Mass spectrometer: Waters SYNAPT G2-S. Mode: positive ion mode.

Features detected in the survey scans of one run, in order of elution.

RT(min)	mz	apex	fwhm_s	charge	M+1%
1.26	78.981	1.2e2	8	-	-
1.26	138.945	1.1e2	15	-	-
1.29	217.850	3.1e2	14	-	-
1.29	191.922	1.9e2	11	-	-
1.29	179.982	1.8e2	26	-	-
1.31	102.008	6.3e2	11	-	-
1.31	117.929	4.8e2	27	-	-
1.31	136.055	3.8e2	15	-	-
1.31	207.976	1.4e2	21	-	-
1.31	157.996	1.3e2	7	-	-
1.31	392.796	1.2e2	8	-	-
1.31	260.924	1.0e2	12	-	-
1.32	108.956	1.8e2	15	-	-
1.32	183.923	1.6e2	7	-	-
1.32	196.901	1.5e2	11	-	-
1.32	624.599	1.2e2	14	-	-
1.32	318.778	1.2e2	9	-	-
1.32	96.933	1.1e2	8	-	-
1.32	244.856	1.0e2	8	-	-
1.32	219.920	8.4e1	7	-	-
1.34	149.016	2.6e2	17	-	-
1.34	295.821	1.9e2	18	-	-
1.34	191.133	1.8e2	16	-	-
1.34	363.768	1.3e2	7	-	-
1.35	100.952	4.0e2	6	-	-
1.35	114.962	3.2e2	16	-	-
1.35	246.043	3.2e2	7	-	-
1.35	143.953	2.3e2	20	-	-
1.35	152.897	1.8e2	11	-	-
1.35	230.070	1.1e2	6	-	-
1.35	208.901	8.9e1	10	-	-
1.35	211.884	5.7e1	13	-	-
1.37	234.850	1.8e2	10	-	-
1.37	133.921	1.4e2	13	-	-
1.37	206.927	1.2e2	17	-	-
1.37	110.004	1.1e2	12	-	-
1.39	111.963	4.0e2	7	-	-
1.39	301.060	3.2e2	7	-	-
1.39	80.941	2.1e2	5	-	-
1.39	189.926	1.6e2	6	-	-
1.39	429.223	1.4e2	7	-	-
1.39	270.874	1.4e2	7	-	-
1.39	93.970	1.0e2	7	-	-
1.40	348.052	2.2e2	17	-	-
1.40	229.848	1.8e2	10	-	-
1.40	103.951	1.5e2	20	-	-
1.40	194.925	1.3e2	12	-	-
1.42	171.142	2.3e2	28	-	-
1.42	154.959	1.7e2	5	-	-
1.42	98.980	1.3e2	6	-	-
1.43	194.108	3.4e2	8	-	-
1.43	140.954	1.7e2	24	-	-
1.43	161.089	1.5e2	15	-	-
1.43	191.908	1.4e2	10	-	-
1.43	186.891	1.3e2	17	-	-
1.45	105.029	1.5e2	10	-	-
1.45	165.974	9.7e1	12	-	-
1.45	126.966	8.8e1	10	-	-
1.46	167.908	4.0e2	16	-	-
1.46	187.915	2.7e2	11	-	-
1.46	151.915	2.5e2	11	-	-
1.46	193.907	1.2e2	13	-	-
1.50	241.872	4.8e2	29	-	-
1.50	142.953	2.1e2	18	-	-
1.50	171.140	2.0e2	17	-	-
1.50	347.798	1.1e2	22	-	-
1.52	141.977	3.3e2	14	-	-
1.52	166.950	2.6e2	16	-	-
1.52	112.961	1.8e2	9	-	-
1.52	124.950	1.7e2	18	-	-
1.53	214.905	2.2e2	18	-	-
1.53	102.950	1.2e2	9	-	-
1.53	179.056	1.0e2	20	-	-
1.55	176.975	4.6e2	8	-	-
1.55	139.957	4.4e2	4	-	-
1.55	161.004	3.4e2	4	-	-
1.55	260.926	2.1e2	7	-	-
1.55	130.002	2.0e2	19	-	-
1.55	307.845	1.1e2	15	-	-
1.56	137.958	4.6e2	4	-	-
1.56	218.856	2.6e2	14	-	-
1.56	70.939	1.9e2	7	-	-
1.56	181.098	1.1e2	5	-	-
1.58	138.957	3.1e2	4	-	-
1.58	98.966	2.7e2	11	-	-
1.58	218.922	1.9e2	12	-	-
1.59	129.095	3.7e2	8	-	-
1.59	136.058	1.5e2	13	-	-
1.59	133.919	9.5e1	5	-	-
1.61	174.152	2.2e2	6	-	-
1.61	140.063	1.6e2	6	-	-
1.61	226.889	1.3e2	10	-	-
1.62	258.874	3.6e2	33	-	-
1.62	114.964	1.6e2	12	-	-
1.62	154.959	1.4e2	8	-	-
1.64	246.850	6.0e2	30	-	-
1.64	185.914	2.0e2	17	-	-
1.64	132.988	1.6e2	4	-	-
1.64	78.981	1.5e2	18	-	-
1.64	201.854	1.2e2	8	-	-
1.64	186.916	1.0e2	10	-	-
1.65	145.028	3.0e2	7	-	-
1.65	99.964	2.8e2	6	-	-
1.65	125.958	2.0e2	11	-	-
1.67	161.004	5.9e2	6	-	-
1.67	114.979	3.6e2	7	-	-
1.67	181.975	3.0e2	12	-	-
1.67	131.924	2.9e2	17	-	-
1.67	158.965	2.8e2	14	-	-
1.67	101.959	1.9e2	10	-	-
1.67	128.965	1.8e2	13	-	-
1.70	193.897	2.2e2	29	-	-
1.70	152.896	2.0e2	12	-	-
1.70	93.970	1.7e2	7	-	-
1.70	122.054	1.6e2	22	-	-
1.70	96.967	1.6e2	13	-	-
1.70	105.950	8.6e1	16	-	-
1.72	168.946	2.3e2	11	-	-
1.72	187.912	2.2e2	11	-	-
1.72	152.049	1.4e2	10	-	-
1.72	183.102	1.4e2	14	-	-
1.72	117.953	1.2e2	14	-	-
1.73	190.922	5.6e2	6	-	-
1.73	175.911	1.9e2	8	-	-
1.73	155.967	1.9e2	4	-	-
1.73	116.969	1.8e2	13	-	-
1.73	150.907	1.8e2	4	-	-
1.73	98.980	1.7e2	12	-	-
1.73	80.941	1.7e2	14	-	-
1.73	186.945	1.4e2	11	-	-
1.73	263.850	1.3e2	15	-	-
1.73	138.981	1.2e2	7	-	-
1.73	144.976	8.5e1	11	-	-
1.75	177.949	2.0e2	10	-	-
1.75	210.924	1.7e2	10	-	-
1.75	234.851	1.5e2	6	-	-
1.75	209.971	1.4e2	15	-	-
1.75	140.988	1.4e2	4	-	-
1.76	413.245	1.8e2	25	-	-
1.76	194.925	8.7e1	21	-	-
1.77	138.965	3.8e2	4	-	-
1.77	223.896	2.4e2	20	-	-
1.77	275.872	1.9e2	8	-	-
1.77	120.006	1.9e2	15	-	-
1.77	408.764	1.5e2	8	-	-
1.79	151.915	2.7e2	12	-	-
1.79	243.875	2.2e2	5	-	-
1.79	429.217	1.6e2	5	-	-
1.79	114.956	1.3e2	11	-	-
1.79	273.839	8.9e1	5	-	-
1.80	140.061	1.4e2	9	-	-
1.80	87.941	1.0e2	11	-	-
1.80	187.116	9.0e1	8	-	-
1.82	151.913	2.6e2	7	-	-
1.82	114.965	1.7e2	12	-	-
1.82	295.819	1.4e2	9	-	-
1.82	138.945	1.3e2	12	-	-
1.82	131.075	9.6e1	12	-	-
1.83	213.878	3.9e2	6	-	-
1.83	217.849	2.7e2	13	-	-
1.83	208.932	2.6e2	7	-	-
1.83	154.960	2.3e2	3	-	-
1.83	92.962	1.9e2	6	-	-
1.83	206.906	1.0e2	16	-	-
1.85	182.952	3.1e2	10	-	-
1.85	115.959	2.4e2	8	-	-
1.85	309.920	2.3e2	9	-	-
1.85	150.908	2.2e2	15	-	-
1.85	142.956	1.6e2	10	-	-
1.85	131.998	1.3e2	4	-	-
1.86	173.071	2.3e2	10	-	-
1.88	142.953	2.2e2	12	-	-
1.88	170.088	1.3e2	10	-	-
1.88	429.219	1.3e2	21	-	-
1.88	103.951	1.2e2	20	-	-
1.88	257.839	1.0e2	10	-	-
1.91	260.925	2.1e2	9	-	-
1.91	110.955	1.5e2	13	-	-
1.91	281.084	1.1e2	8	-	-
1.93	169.899	2.9e2	6	-	-
1.93	141.928	1.8e2	26	-	-
1.93	93.970	1.1e2	7	-	-
1.93	272.864	6.4e1	7	-	-
1.94	134.936	3.0e2	8	-	-
1.94	210.923	2.0e2	8	-	-
1.94	262.847	1.7e2	15	-	-
1.94	175.913	1.5e2	19	-	-
1.94	193.909	1.5e2	6	-	-
1.94	165.905	1.1e2	7	-	-
1.94	178.900	1.0e2	7	-	-
1.96	114.960	3.3e2	7	-	-
1.96	183.104	2.4e2	43	-	-
1.96	624.606	1.4e2	12	-	-
1.96	184.915	1.3e2	15	-	-
1.96	140.988	1.1e2	9	-	-
1.96	162.931	9.4e1	10	-	-
1.97	246.847	2.9e2	5	-	-
1.97	156.034	2.7e2	6	-	-
1.97	268.892	2.3e2	15	-	-
1.97	245.883	1.8e2	6	-	-
